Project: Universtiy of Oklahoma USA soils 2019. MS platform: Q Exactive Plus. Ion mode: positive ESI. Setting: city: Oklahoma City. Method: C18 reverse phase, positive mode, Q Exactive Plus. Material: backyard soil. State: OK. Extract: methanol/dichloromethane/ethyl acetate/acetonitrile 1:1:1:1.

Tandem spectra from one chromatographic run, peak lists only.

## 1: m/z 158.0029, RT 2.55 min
[125.003,100]
[97.008,67]
[106.992,58]
[78.998,23]
[130.008,5]
[148.018,5]
[56.965,4]

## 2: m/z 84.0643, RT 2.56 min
[56.050,100]
[60.958,13]
[72.028,12]

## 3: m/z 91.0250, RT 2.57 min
[56.965,100]
[79.018,12]
[88.023,6]

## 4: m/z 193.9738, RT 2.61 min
[135.044,100]
[58.066,26]
[107.049,17]

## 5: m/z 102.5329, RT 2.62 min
[56.965,100]
[79.018,43]
[88.024,21]
[70.013,9]

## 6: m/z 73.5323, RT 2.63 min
[56.050,100]
[57.034,32]
[71.030,15]

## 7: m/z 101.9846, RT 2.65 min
[56.965,100]
[79.018,54]
[88.024,28]
[70.013,14]

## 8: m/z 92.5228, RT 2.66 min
[60.958,100]
[81.015,11]
[72.010,5]

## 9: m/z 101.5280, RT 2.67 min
[56.965,100]
[79.018,56]
[70.013,19]
[88.024,17]

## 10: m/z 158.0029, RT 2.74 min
[125.003,100]
[97.008,64]
[106.992,59]
[78.998,22]
[148.018,5]
[130.008,5]
[56.965,4]

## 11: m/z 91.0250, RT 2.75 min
[56.965,100]
[79.018,16]

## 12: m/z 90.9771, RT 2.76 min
[56.965,100]
[76.516,18]
[67.510,16]
[79.019,12]
[58.505,10]
[88.024,8]

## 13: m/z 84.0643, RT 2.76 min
[56.050,100]
[60.958,10]
[72.028,6]

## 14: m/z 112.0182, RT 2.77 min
[89.002,100]
[77.013,82]
[98.008,40]
[56.965,32]
[86.018,23]
[68.008,20]
[61.040,19]
[70.942,12]
[88.005,10]
[84.081,5]

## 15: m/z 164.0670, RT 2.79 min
[100.025,100]
[141.025,74]
[118.035,29]
[140.982,26]
[82.014,13]
[117.966,12]
[116.966,10]
[123.040,9]
[139.982,9]
[70.891,8]
[164.070,8]

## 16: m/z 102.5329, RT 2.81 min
[56.965,100]
[79.018,46]
[88.024,21]
[70.013,10]

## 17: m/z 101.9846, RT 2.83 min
[56.965,100]
[79.018,50]
[88.024,26]
[70.013,14]

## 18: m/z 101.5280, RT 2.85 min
[56.965,100]
[79.018,56]
[70.013,19]
[88.023,16]

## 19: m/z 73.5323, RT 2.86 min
[56.050,100]
[57.034,33]
[71.030,5]

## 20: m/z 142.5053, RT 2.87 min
[120.024,100]
[97.008,39]
[78.998,13]
[102.013,11]
[113.964,10]
[60.958,9]
[72.938,7]
[56.943,6]
[60.987,6]

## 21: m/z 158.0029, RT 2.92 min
[125.002,100]
[97.008,71]
[106.992,63]
[78.998,24]
[130.008,6]
[148.018,6]
[56.965,5]
[120.024,4]

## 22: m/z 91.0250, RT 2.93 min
[56.965,100]
[79.018,11]
[77.013,4]

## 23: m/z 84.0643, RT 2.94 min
[56.050,100]
[60.958,4]

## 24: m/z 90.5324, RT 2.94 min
[56.965,100]
[79.018,16]
[88.024,7]

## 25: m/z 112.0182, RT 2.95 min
[89.002,100]
[77.013,63]
[98.007,59]
[56.965,34]
[68.008,25]
[86.018,25]
[61.040,12]
[70.942,6]
[84.081,4]
[88.005,4]

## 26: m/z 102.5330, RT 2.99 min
[56.965,100]
[79.018,45]
[88.024,19]
[70.013,13]

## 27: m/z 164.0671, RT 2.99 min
[100.025,100]
[141.025,58]
[118.035,29]
[140.981,21]
[82.014,17]
[117.966,14]
[123.040,9]
[116.966,9]
[140.030,8]
[71.053,7]
[81.945,5]
[84.960,5]
[139.982,4]

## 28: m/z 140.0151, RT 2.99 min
[74.097,100]
[116.966,33]
[56.965,21]
[80.946,9]
[114.089,7]

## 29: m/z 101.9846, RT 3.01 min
[56.965,100]
[79.018,58]
[88.024,27]
[70.013,14]

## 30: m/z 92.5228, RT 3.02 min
[60.958,100]
[69.507,11]
[81.015,11]
[71.529,11]
[78.512,7]
[90.020,7]
[60.502,6]
[55.211,4]

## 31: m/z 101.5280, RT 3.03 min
[56.965,100]
[79.018,57]
[70.013,20]
[88.024,16]

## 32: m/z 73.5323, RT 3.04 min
[56.050,100]
[57.034,32]
[71.030,16]

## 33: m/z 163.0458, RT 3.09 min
[139.982,100]
[140.030,98]
[116.966,66]
[163.046,45]
[80.946,34]
[84.960,16]
[98.956,10]
[138.034,7]
[122.019,6]
[56.965,5]

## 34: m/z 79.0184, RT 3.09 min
[56.965,100]
[79.022,29]
[63.998,11]
[67.511,9]
[71.672,8]
[58.505,8]
[76.516,7]
[61.011,6]

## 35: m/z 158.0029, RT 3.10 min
[125.003,100]
[97.008,70]
[106.992,60]
[78.998,22]
[148.018,7]
[130.008,6]
[56.966,4]
[120.024,4]

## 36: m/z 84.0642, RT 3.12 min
[56.050,100]
[60.958,4]

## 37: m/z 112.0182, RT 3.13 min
[89.002,100]
[77.013,76]
[98.008,53]
[56.966,52]
[86.019,30]
[68.008,25]
[61.040,18]
[70.942,7]
[84.081,6]
[70.066,4]

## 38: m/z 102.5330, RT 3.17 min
[56.965,100]
[79.018,47]
[88.024,21]
[70.013,10]

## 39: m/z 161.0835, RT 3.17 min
[138.034,100]
[137.987,42]
[56.965,40]
[84.960,28]
[114.971,21]
[113.964,17]
[78.950,15]
[60.958,11]
[95.086,11]
[97.992,6]
[120.024,5]
[72.081,5]
[116.002,5]

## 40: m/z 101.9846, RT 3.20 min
[56.965,100]
[79.018,51]
[88.024,24]
[70.013,14]

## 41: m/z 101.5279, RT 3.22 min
[56.965,100]
[79.018,56]
[70.013,19]
[88.023,16]

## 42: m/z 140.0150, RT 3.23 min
[74.097,100]
[116.966,39]
[56.965,26]
[80.946,11]
[114.089,8]
[116.972,8]

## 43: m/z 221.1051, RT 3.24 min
[174.985,100]
[198.001,45]
[90.977,36]
[156.974,11]
[179.990,8]

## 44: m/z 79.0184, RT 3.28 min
[56.965,100]
[79.022,50]
[63.998,38]
[71.672,9]
[67.510,6]
[65.784,6]
[61.011,6]
[76.076,5]
[63.404,5]
[54.392,5]

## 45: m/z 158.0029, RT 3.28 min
[125.003,100]
[97.008,63]
[106.992,57]
[78.998,22]
[130.008,7]
[148.019,7]
[120.024,5]
[56.966,5]

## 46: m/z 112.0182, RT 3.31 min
[77.013,100]
[89.002,85]
[98.008,65]
[56.965,42]
[68.008,35]
[86.019,29]
[61.040,20]
[70.942,7]

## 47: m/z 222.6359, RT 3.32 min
[176.981,100]
[199.997,72]
[72.081,15]
[194.991,14]
[181.986,8]
[158.970,6]
[174.985,4]

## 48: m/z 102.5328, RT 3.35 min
[56.965,100]
[79.018,47]
[88.024,22]
[70.013,7]

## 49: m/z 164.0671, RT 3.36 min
[100.025,100]
[141.025,41]
[118.035,23]
[72.081,20]
[82.014,18]
[140.982,15]
[128.081,15]
[123.040,14]
[81.945,6]
[116.966,6]
[117.966,6]

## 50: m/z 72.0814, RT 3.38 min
[72.081,100]
[55.055,56]
[57.058,18]

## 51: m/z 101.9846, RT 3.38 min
[56.965,100]
[79.018,54]
[88.024,24]
[70.013,14]

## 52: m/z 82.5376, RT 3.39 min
[55.055,100]
[71.030,34]
[56.965,34]
[53.039,4]
[80.035,4]

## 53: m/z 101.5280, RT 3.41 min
[56.965,100]
[79.018,55]
[70.013,19]
[88.023,15]

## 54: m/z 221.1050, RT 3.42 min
[174.985,100]
[198.001,43]
[90.977,35]
[156.974,13]
[179.990,7]

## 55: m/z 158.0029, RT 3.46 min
[125.003,100]
[97.008,70]
[106.992,59]
[78.998,23]
[130.008,9]
[148.018,8]
[120.024,5]
[56.965,5]

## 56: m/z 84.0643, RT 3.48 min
[56.050,100]
[57.071,55]

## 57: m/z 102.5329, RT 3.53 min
[56.965,100]
[79.018,42]
[88.023,21]
[70.013,10]

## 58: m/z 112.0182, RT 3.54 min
[77.013,100]
[89.002,98]
[98.007,51]
[56.966,44]
[68.008,32]
[86.018,30]
[61.040,17]
[94.066,6]
[88.005,6]
[107.013,6]
[74.904,5]

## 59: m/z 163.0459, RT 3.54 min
[140.030,100]
[139.982,65]
[163.046,49]
[116.966,36]
[80.946,23]
[84.960,9]
[122.019,9]
[138.034,7]
[98.956,6]

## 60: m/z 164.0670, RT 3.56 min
[100.025,100]
[141.025,51]
[118.035,27]
[82.014,19]
[123.040,18]
[140.982,13]
[117.966,9]
[56.966,8]
[140.029,6]

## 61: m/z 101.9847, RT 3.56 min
[56.965,100]
[79.018,49]
[88.024,28]
[70.013,16]

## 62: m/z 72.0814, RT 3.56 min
[72.081,100]
[55.055,48]
[57.058,15]
[53.039,3]
[55.019,3]

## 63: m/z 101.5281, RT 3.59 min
[56.965,100]
[79.018,56]
[70.013,18]
[88.024,15]

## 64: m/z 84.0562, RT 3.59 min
[84.056,100]
[56.050,96]
[57.070,9]

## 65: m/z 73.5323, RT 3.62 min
[56.050,100]
[57.034,44]
[71.030,6]

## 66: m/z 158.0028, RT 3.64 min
[125.003,100]
[97.008,66]
[106.992,55]
[78.998,23]
[130.008,9]
[148.018,8]
[56.965,5]
[120.024,5]

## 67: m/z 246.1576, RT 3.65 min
[205.131,100]
[204.928,13]
[84.960,10]
[175.001,9]
[178.120,8]
[193.945,7]

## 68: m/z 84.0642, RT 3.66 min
[56.050,100]
[57.071,8]

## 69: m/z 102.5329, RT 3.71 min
[56.965,100]
[79.018,40]
[88.023,19]
[70.013,10]

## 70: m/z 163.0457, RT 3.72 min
[140.030,100]
[139.982,65]
[163.046,47]
[116.966,33]
[80.945,22]
[84.960,9]
[98.956,8]
[138.034,7]
[122.019,5]
[105.034,4]

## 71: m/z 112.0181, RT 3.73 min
[77.013,100]
[89.002,99]
[98.008,56]
[56.965,49]
[68.008,38]
[61.040,23]
[86.018,21]
[70.942,6]
[84.081,5]

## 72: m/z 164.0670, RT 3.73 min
[100.025,100]
[141.025,42]
[118.035,23]
[82.014,21]
[123.040,15]
[140.982,9]
[117.966,8]
[56.965,7]
[140.029,6]
[164.070,5]

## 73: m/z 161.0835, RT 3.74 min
[138.034,100]
[137.987,27]
[56.965,25]
[84.960,24]
[114.971,13]
[60.958,13]
[71.068,11]
[78.950,10]
[113.964,6]
[120.023,5]
[161.083,5]
[97.992,5]
[105.070,5]
[72.081,4]

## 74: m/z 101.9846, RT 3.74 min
[56.965,100]
[79.018,50]
[88.023,24]
[70.013,15]

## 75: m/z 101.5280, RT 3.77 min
[56.965,100]
[79.018,56]
[70.013,20]
[88.023,16]

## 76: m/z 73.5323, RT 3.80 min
[56.050,100]
[57.034,35]
[69.315,5]
[59.969,5]

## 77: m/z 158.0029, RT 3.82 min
[125.002,100]
[97.008,69]
[106.992,58]
[78.997,20]
[130.008,10]
[148.018,9]
[120.024,6]
[56.966,5]

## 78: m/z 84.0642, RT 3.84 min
[56.050,100]

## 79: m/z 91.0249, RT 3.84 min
[56.965,100]
[79.018,15]
[88.024,7]
[77.013,7]
[70.013,4]

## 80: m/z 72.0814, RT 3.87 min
[72.081,100]
[55.055,40]
[57.058,11]
[55.019,4]

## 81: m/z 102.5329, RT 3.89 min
[56.965,100]
[79.018,41]
[88.023,21]
[70.013,10]

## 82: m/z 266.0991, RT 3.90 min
[225.072,100]
[234.078,92]
[147.044,62]
[243.083,29]
[235.999,19]
[119.049,17]
[56.966,6]
[235.015,5]
[146.060,5]
[233.934,5]
[145.028,5]

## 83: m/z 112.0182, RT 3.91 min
[77.013,100]
[89.002,99]
[98.007,73]
[56.966,65]
[68.008,52]
[86.018,36]
[61.040,26]
[84.081,6]

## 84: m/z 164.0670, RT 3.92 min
[100.025,100]
[141.025,37]
[118.035,21]
[82.014,14]
[123.040,12]
[140.983,10]
[140.030,6]
[117.966,6]

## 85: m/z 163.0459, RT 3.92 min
[140.030,100]
[163.046,51]
[139.982,47]
[116.966,31]
[80.946,18]
[84.960,7]
[138.034,7]
[122.019,7]
[98.956,4]
[105.034,4]

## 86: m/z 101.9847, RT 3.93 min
[56.965,100]
[79.018,49]
[88.024,24]
[70.013,13]

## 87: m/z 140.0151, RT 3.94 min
[74.097,100]
[56.965,25]
[116.965,17]
[114.089,10]
[116.972,8]

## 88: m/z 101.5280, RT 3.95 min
[56.965,100]
[79.018,54]
[70.013,19]
[88.024,15]

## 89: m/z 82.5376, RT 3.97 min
[56.965,100]
[55.055,89]
[71.030,38]
[56.050,26]

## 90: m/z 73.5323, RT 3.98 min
[56.050,100]
[57.034,30]
[52.904,6]

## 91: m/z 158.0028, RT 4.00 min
[125.002,100]
[97.008,72]
[106.992,63]
[78.997,23]
[130.008,11]
[148.018,10]
[120.024,6]
[56.966,6]
[112.112,4]
[112.076,4]
